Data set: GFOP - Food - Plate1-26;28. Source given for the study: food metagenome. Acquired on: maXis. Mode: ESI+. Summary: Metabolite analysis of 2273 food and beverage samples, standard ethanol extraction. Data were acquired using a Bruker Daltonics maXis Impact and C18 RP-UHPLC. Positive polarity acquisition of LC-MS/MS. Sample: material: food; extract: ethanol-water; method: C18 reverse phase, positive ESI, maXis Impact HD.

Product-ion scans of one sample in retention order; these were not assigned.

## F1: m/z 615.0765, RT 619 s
331.2030 29
389.2414 41
405.2432 30
417.2638 30
446.2759 30
449.2648 36
505.3321 29
563.3683 32
611.9213 32
615.0719 999

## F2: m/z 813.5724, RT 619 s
117.0908 471
175.1315 396
184.0734 999
389.2487 409
447.2874 513
505.3295 430
563.3683 545
621.4103 434
679.4491 378
737.4865 290

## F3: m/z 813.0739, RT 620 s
117.0908 481
175.1318 555
184.0727 999
186.1223 363
389.2464 491
447.2903 456
505.3286 573
563.3722 510
621.4130 559
679.4529 488

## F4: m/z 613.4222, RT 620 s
117.0893 861
133.0853 605
331.2059 659
389.2488 817
438.2849 537
446.2931 537
447.2861 999
463.2829 541
496.3274 571
611.3779 600

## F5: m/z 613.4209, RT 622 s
117.0882 789
321.2043 642
389.2421 754
405.2390 847
446.2798 608
447.2956 666
505.3337 771
549.3622 754
610.0638 672
610.3904 999

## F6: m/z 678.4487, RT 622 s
117.0896 36
133.0854 55
166.1261 29
313.2691 35
675.4379 32
675.5535 78
675.9360 43
676.1729 32
676.5533 48
678.4448 999

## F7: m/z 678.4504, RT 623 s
99.0765 31
117.0912 22
151.0826 20
447.2906 21
453.2949 21
461.2862 23
507.3089 22
675.5489 62
676.5515 35
678.4458 999

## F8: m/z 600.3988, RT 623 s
108.0863 27
117.0905 25
157.1237 23
389.2479 32
505.3311 24
535.3461 20
598.8837 37
600.3981 999

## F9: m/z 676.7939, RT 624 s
133.0866 300
175.1316 262
186.1257 260
233.1779 252
371.2354 247
491.3153 315
607.4005 267
621.4087 343
639.3889 247
674.5440 999

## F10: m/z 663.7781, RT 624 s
117.0920 41
133.0869 29
175.1332 59
410.2534 29
432.2780 32
446.2785 36
551.3376 37
593.3801 29
637.4039 30
663.7695 999

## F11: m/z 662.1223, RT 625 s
99.0832 787
117.0924 999
172.1101 762
175.1343 830
433.2758 982
563.3733 940
607.4022 830
621.4076 779
658.7704 779
659.4401 728

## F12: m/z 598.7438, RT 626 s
133.0874 317
203.0557 361
240.2602 333
419.2550 325
577.6089 606
595.3872 999
595.7279 333
596.0636 401
596.4070 674
596.9109 397

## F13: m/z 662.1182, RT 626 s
87.0435 579
115.0733 602
117.0897 999
175.1316 932
186.1226 617
233.1757 574
377.2169 636
389.2544 612
447.2913 927
622.0258 602

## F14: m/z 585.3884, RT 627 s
282.2775 55
389.2510 78
475.1777 51
505.3228 47
550.3592 47
558.0060 92
563.3730 73
585.3874 999

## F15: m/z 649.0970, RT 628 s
99.0807 37
117.0910 48
133.0868 43
157.1032 34
233.1711 43
337.1039 42
447.2989 38
563.3761 39
647.4300 38
649.0925 999

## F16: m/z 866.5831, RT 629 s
117.0922 32
389.2495 32
433.2749 26
491.3155 24
505.3347 26
563.3763 28
723.4744 30
737.4965 27
785.4954 31
866.5840 999

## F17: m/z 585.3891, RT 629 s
123.0567 52
313.1997 52
375.2323 60
433.2824 53
438.7864 61
447.2894 52
505.3244 51
558.0038 118
582.3682 61
585.3868 999

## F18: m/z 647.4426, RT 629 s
99.0803 480
117.0888 522
175.1321 431
389.2416 519
447.2843 419
468.2983 482
497.3111 485
505.3281 629
563.3652 422
621.4083 999

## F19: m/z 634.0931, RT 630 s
117.0899 725
137.1065 663
175.1327 735
388.2494 787
447.2845 890
621.4115 797
631.4039 792
631.6554 787
631.9111 999
632.1514 621

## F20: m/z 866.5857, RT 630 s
117.0904 23
175.1341 30
177.1140 25
186.1230 41
375.2384 29
563.3694 31
621.4133 28
723.4799 28
786.4971 27
866.5835 999

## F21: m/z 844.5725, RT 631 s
117.0910 44
186.1210 25
389.2513 35
447.2890 42
505.3289 51
563.3698 38
621.4094 50
679.4521 41
737.4919 29
844.5705 999

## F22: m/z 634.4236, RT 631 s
117.0893 51
133.0840 33
175.1314 32
333.1901 27
380.2364 26
447.2914 72
505.3278 60
631.3996 26
631.9025 47
634.4167 999

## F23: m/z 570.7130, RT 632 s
380.7417 37
409.2701 41
447.2867 61
570.7112 999

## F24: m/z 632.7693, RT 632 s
108.0859 480
117.0892 624
133.0855 574
175.1345 695
347.2023 566
405.2419 480
431.2766 578
447.2852 679
505.3293 999
561.3578 500

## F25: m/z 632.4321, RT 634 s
117.0912 843
313.1992 536
405.2453 590
409.7636 512
446.7822 590
447.2894 999
505.3343 921
521.3251 560
563.3613 619
621.4116 624

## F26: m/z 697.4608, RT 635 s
108.0841 37
117.0909 49
133.0854 52
203.0514 55
327.2004 31
389.2498 42
447.2866 32
483.3036 42
601.5175 34
697.4576 999

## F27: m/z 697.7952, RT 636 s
117.0916 40
157.1183 20
233.1750 31
389.2464 25
447.2854 31
541.3418 29
621.4126 21
657.4075 24
679.4498 22
697.7885 999

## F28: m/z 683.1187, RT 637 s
157.1233 29
177.1149 38
255.2092 36
433.2738 44
446.2764 35
447.2911 39
475.2984 30
679.4455 42
680.5960 44
683.1155 999

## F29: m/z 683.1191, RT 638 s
115.0756 34
117.0891 42
175.1344 74
177.1121 35
375.2296 34
505.3291 34
609.3695 29
679.4570 57
680.4626 32
683.1169 999

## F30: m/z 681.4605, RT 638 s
117.0894 568
175.1307 516
255.2116 352
389.2468 341
429.2769 300
621.4078 323
678.4415 428
679.4504 999
679.6776 309
681.4575 300

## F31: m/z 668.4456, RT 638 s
99.0816 35
115.0756 48
117.0874 56
175.1316 65
177.1169 35
419.2564 35
447.2930 58
505.3135 41
622.0144 57
668.4401 999

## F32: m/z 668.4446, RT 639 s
87.0445 38
115.0744 30
117.0892 50
157.1241 40
175.1323 36
233.1747 34
395.2444 34
447.2922 40
505.3348 50
668.4404 999

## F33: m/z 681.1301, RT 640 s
117.0890 654
175.1300 641
313.2660 549
403.2470 649
431.2708 591
438.2811 799
461.2864 599
563.3741 807
678.1115 558
679.4540 999

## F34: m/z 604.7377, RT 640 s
374.2354 22
375.2321 38
433.2739 21
460.2927 25
505.3292 37
563.3731 36
601.5213 79
602.5297 36
604.7338 999

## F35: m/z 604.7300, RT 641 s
375.2340 26
389.2475 35
447.2845 38
491.3168 25
563.3760 26
601.5264 86
602.4190 25
602.5186 43
604.7341 999

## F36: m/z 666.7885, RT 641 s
117.0907 839
157.1180 569
175.1346 610
389.2463 569
391.2221 454
447.2845 684
497.3230 532
621.4103 679
622.0280 999
664.4414 647

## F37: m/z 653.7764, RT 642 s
108.0868 492
115.0709 429
117.0923 661
175.1296 500
233.1712 637
337.1029 999
391.2240 460
446.2769 503
621.4114 511
651.4248 523

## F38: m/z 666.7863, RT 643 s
175.1349 575
389.2484 837
391.2321 636
410.2537 564
505.3325 999
563.3674 633
565.3515 604
622.0255 765
663.4378 679
663.7693 751

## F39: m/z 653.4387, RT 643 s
117.0908 38
137.1040 31
175.1328 38
337.0969 40
389.2479 30
405.2441 32
447.2914 50
449.2685 27
637.4036 30
653.4296 999

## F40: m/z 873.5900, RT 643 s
117.0906 25
175.1318 28
233.1737 25
447.2870 41
505.3299 38
563.3711 47
621.4113 38
679.4501 45
737.4929 31
873.5887 999

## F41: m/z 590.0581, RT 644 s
108.0864 25
240.2663 38
380.2433 29
389.2496 35
447.2903 68
505.3283 43
506.3233 25
563.3621 31
587.5411 51
590.0559 999

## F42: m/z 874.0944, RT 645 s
117.0902 30
175.1323 33
447.2869 37
505.3279 38
563.3713 46
621.4108 34
679.4518 43
737.4892 35
872.5851 38
874.0917 999

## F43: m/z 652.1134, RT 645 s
117.0904 835
186.1234 473
337.1036 652
388.7413 469
417.2611 534
447.2873 999
467.3001 473
505.3294 568
579.3695 583
621.4174 793

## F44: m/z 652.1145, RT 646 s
117.0907 691
284.2948 691
337.1009 999
389.2462 799
447.2926 880
463.2915 605
505.3246 843
648.7639 739
649.0962 668
649.4337 799

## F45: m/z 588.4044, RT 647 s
117.0939 485
175.1329 617
331.2076 459
389.2444 786
505.3365 659
525.8438 425
558.0149 999
563.3671 617
585.3875 408
586.0540 808

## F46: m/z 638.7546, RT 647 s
108.0878 29
117.0895 37
175.1329 47
389.2369 30
438.2805 39
447.2870 35
453.2961 24
477.3041 25
505.3230 39
638.7551 999

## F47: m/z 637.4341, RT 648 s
175.1332 767
389.2487 726
395.2500 608
424.2685 602
482.3083 906
505.3251 844
563.3715 598
621.4103 999
634.9055 592
635.4195 927

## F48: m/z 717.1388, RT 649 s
117.0903 52
173.0999 28
447.2778 37
454.2844 29
483.2955 26
537.3190 25
563.3599 28
570.3552 24
621.4103 25
717.1359 999

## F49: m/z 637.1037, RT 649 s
175.1292 888
380.2452 766
409.2586 999
447.2898 899
453.2844 745
477.3010 809
482.3049 899
634.9031 983
635.0824 846
635.4131 872

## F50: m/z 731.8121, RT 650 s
117.0882 73
175.1303 64
447.2795 45
505.3147 71
592.3636 76
621.4070 80
678.4432 47
679.4650 46
728.4861 52
731.8127 999

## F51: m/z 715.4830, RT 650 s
87.0421 534
117.0907 805
175.1318 506
363.1987 570
425.2635 592
563.3737 628
679.4523 778
712.4454 999
712.7912 913
713.4285 664

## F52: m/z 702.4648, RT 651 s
117.0887 40
233.1745 33
439.2673 25
447.2934 26
621.4096 28
667.4209 26
698.9772 152
699.4805 139
699.9737 57
702.4598 999

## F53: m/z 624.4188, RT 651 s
475.9869 25
477.9835 42
539.9978 102
558.0093 34
622.0202 999
624.4131 31

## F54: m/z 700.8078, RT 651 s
87.0424 155
117.0880 146
175.1308 98
389.2480 91
409.2645 106
432.2617 102
496.3196 100
679.4463 115
698.4789 961
698.9772 999

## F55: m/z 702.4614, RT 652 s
117.0904 45
203.0521 35
380.2407 37
403.2439 54
438.2821 29
461.2839 29
548.3531 32
698.9730 84
699.4753 58
702.4613 999

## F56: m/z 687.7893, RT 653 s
117.0906 66
133.0856 35
175.1334 34
439.2746 38
497.3118 32
505.3279 42
533.3328 26
665.4340 27
685.4149 38
687.7836 999

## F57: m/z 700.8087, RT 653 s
117.0906 186
133.0838 185
403.2468 171
447.2845 179
505.3265 273
697.4543 183
697.7868 186
698.1226 226
698.4757 999
698.9785 782

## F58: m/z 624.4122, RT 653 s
475.9870 22
477.9832 39
539.9986 108
558.0089 40
622.0203 999
624.4134 58

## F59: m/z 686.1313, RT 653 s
87.0430 486
99.0788 744
117.0919 999
175.1343 525
391.2257 584
468.2879 537
549.3487 725
563.3619 556
681.4340 725
683.4220 940

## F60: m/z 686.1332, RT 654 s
99.0789 775
117.0900 921
175.1321 930
389.2420 681
410.2517 677
438.2878 754
439.2712 893
447.2820 828
565.3519 595
683.4378 999

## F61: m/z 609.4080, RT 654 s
117.0920 65
175.1348 43
380.2495 35
389.2459 83
409.2642 38
447.2934 74
467.3087 40
563.3715 51
606.4187 32
609.4012 999

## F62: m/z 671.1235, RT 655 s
87.0447 557
117.0893 999
380.2393 504
388.2346 530
389.2436 447
447.2876 583
505.3281 588
563.3713 460
668.1035 504
669.4224 827

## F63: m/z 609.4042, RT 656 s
117.0910 33
389.2433 34
409.2657 37
438.2798 33
447.2864 63
467.3042 39
467.8067 26
505.3289 53
563.3596 30
609.4012 999

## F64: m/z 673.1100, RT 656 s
117.0912 23
431.2779 25
438.7808 21
446.2822 26
447.2803 23
475.2972 29
482.3028 22
575.4944 20
651.4212 27
673.1105 999

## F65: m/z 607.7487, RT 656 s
117.0908 559
351.2232 440
380.2453 823
389.2455 999
409.2580 650
447.2871 920
467.2994 450
505.3274 425
563.3667 550
605.3931 701

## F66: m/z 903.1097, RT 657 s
389.2454 27
447.2881 31
505.3270 36
563.3745 32
621.4095 32
679.4496 42
737.4915 40
795.5273 36
901.5992 30
903.1085 999

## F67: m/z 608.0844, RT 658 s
117.0886 771
313.1918 371
331.2025 509
380.2421 539
389.2424 818
438.2805 512
447.2874 999
505.3254 537
563.3712 790
605.4105 421

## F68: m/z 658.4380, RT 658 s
117.0872 49
166.1218 25
380.2354 36
389.2474 43
447.2826 36
467.3037 40
489.3212 26
540.8419 31
621.4109 30
658.4310 999

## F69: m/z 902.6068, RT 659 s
117.0899 30
389.2457 24
447.2866 37
505.3248 35
563.3661 41
621.4102 45
679.4482 42
737.4903 28
795.5298 35
902.6050 999

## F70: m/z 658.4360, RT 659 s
117.0916 35
175.1272 30
366.2230 28
395.2556 23
424.2667 24
447.2841 47
453.2845 42
482.7993 24
505.3271 24
658.4336 999

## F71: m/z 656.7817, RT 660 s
117.0886 977
186.1207 850
371.2333 773
389.2449 999
395.2476 657
453.2899 761
477.2933 756
505.3271 911
621.4045 657
651.4185 734

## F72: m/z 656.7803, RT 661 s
117.0882 623
147.0981 605
389.2427 591
419.2570 564
424.2645 729
447.2888 999
448.2988 628
621.4124 829
652.4252 701
653.7599 555

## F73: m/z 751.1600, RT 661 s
117.0903 43
233.1727 30
418.2501 45
447.2866 42
476.2846 26
505.3201 29
534.3275 36
621.4036 46
697.4424 27
751.1568 999

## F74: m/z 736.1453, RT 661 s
87.0444 30
117.0901 91
175.1255 35
313.1895 39
425.2625 28
563.3634 30
653.4011 29
733.5878 33
734.6382 30
736.1470 999

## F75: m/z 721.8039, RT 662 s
99.0805 36
133.0828 61
361.2236 32
373.2309 30
395.2447 39
417.2515 31
519.3319 37
719.2013 33
719.4717 34
721.8051 999

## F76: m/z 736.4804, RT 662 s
117.0903 45
186.1211 23
425.2580 22
447.2876 23
505.3310 24
563.3633 35
621.4101 31
653.3890 22
683.1018 31
736.4820 999

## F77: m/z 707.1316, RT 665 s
175.1311 44
203.0503 26
391.2250 26
409.2569 27
477.2896 39
505.3243 27
551.3234 36
679.4567 36
705.4783 114
707.1305 999

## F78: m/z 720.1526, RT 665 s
117.0884 480
151.0840 564
389.2427 469
432.2668 999
447.2825 568
461.2838 549
461.7882 454
467.3037 766
505.3229 587
563.3610 701

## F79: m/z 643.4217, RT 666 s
371.2328 23
389.2455 39
409.2600 40
433.2740 30
447.2829 40
491.3116 28
563.3649 31
621.3971 23
640.3879 28
643.4216 999

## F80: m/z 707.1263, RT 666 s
87.0410 24
117.0900 31
380.2384 27
381.2304 25
402.2543 28
410.2477 50
468.7848 25
497.3233 23
705.4800 42
707.1271 999

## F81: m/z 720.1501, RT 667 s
389.2453 833
461.2806 801
461.7906 662
467.3021 646
490.3024 908
563.3558 684
621.3973 898
716.7952 828
717.1362 999
717.4693 914

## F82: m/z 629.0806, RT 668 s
117.0879 41
313.1898 37
380.2330 40
389.2495 44
409.2527 38
447.2788 65
467.2934 52
505.3213 39
563.3630 39
629.0784 999

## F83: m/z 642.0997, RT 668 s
117.0889 400
389.2429 429
409.2604 380
431.2654 472
447.2866 619
549.3512 383
638.7408 799
639.0834 999
639.3905 894
640.3952 642

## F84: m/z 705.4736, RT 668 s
158.0920 507
175.1286 625
313.1906 522
389.2403 595
447.2914 553
505.3131 591
681.4165 682
702.1219 515
702.4531 999
702.7881 602

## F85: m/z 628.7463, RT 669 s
117.0904 20
380.2419 23
389.2445 36
409.2620 29
447.2851 45
467.3013 25
505.3250 24
563.3680 26
621.4025 43
628.7458 999

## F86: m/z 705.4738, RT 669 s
175.1294 563
389.2414 920
391.2181 559
438.2755 633
439.7734 641
447.2876 637
679.4454 628
702.1191 999
702.4484 772
702.7878 563

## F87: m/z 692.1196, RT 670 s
117.0887 43
233.1702 25
380.2395 24
409.2585 31
446.2758 32
475.2992 27
505.3240 29
563.3692 25
621.4063 37
692.1170 999

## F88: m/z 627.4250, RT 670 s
313.1930 625
380.7365 428
389.2400 575
409.2630 684
438.2804 709
447.2857 999
467.3029 541
563.3618 772
621.4037 674
624.0181 871

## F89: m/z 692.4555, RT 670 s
157.1203 21
380.2326 22
388.2362 20
446.2759 31
562.3530 20
563.3591 24
621.4012 21
637.3943 22
679.4557 20
692.4542 999

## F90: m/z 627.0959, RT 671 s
117.0895 433
186.1225 442
389.2430 679
447.2862 625
505.3257 378
563.3685 356
621.4063 523
624.0226 999
624.0668 389
624.4072 357

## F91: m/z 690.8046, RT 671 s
175.1296 787
409.2601 976
417.2541 693
446.2796 726
447.2836 999
475.2960 782
504.3109 659
563.3647 933
687.7786 815
688.1075 839

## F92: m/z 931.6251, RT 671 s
175.1302 28
186.1230 33
389.2493 33
447.2906 31
505.3228 31
563.3701 39
621.4086 41
679.4452 33
795.5308 46
931.6236 999

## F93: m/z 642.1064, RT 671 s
447.2825 219
491.3093 170
638.7535 760
639.0844 999
639.4171 820
639.7430 188
640.3980 469

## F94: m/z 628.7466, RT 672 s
380.2402 25
389.2492 44
409.2600 41
438.2802 22
447.2847 37
467.3029 27
496.3277 24
505.3239 48
621.4105 44
628.7480 999

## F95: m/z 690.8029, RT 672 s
117.0898 951
347.1975 614
388.2372 848
405.2391 939
417.2568 683
475.2993 709
504.3144 757
579.3618 709
687.7872 999
688.1218 705

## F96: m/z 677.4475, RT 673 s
424.2646 36
447.2899 41
453.2835 37
482.3078 44
505.3277 39
674.5411 79
675.1833 43
675.4338 65
675.5439 54
677.4452 999

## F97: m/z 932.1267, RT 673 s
186.1208 30
505.3239 28
563.3685 44
621.4069 33
679.4527 38
737.4928 36
795.5268 30
853.5679 27
930.6008 78
932.1273 999

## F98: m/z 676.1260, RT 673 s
389.2513 302
409.2560 486
419.2517 295
447.2844 368
482.8119 300
505.3320 336
651.4154 444
673.1044 371
673.4505 292
674.5412 999

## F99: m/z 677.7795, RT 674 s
366.2235 23
409.2577 23
419.2541 25
424.2634 40
438.2804 26
447.2865 24
505.3305 27
674.5406 46
675.5419 35
677.7790 999

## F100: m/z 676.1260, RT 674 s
313.1941 447
424.2656 632
447.2855 999
453.2821 496
482.3016 582
505.3239 536
535.3325 526
621.3936 457
673.1005 500
674.5393 847
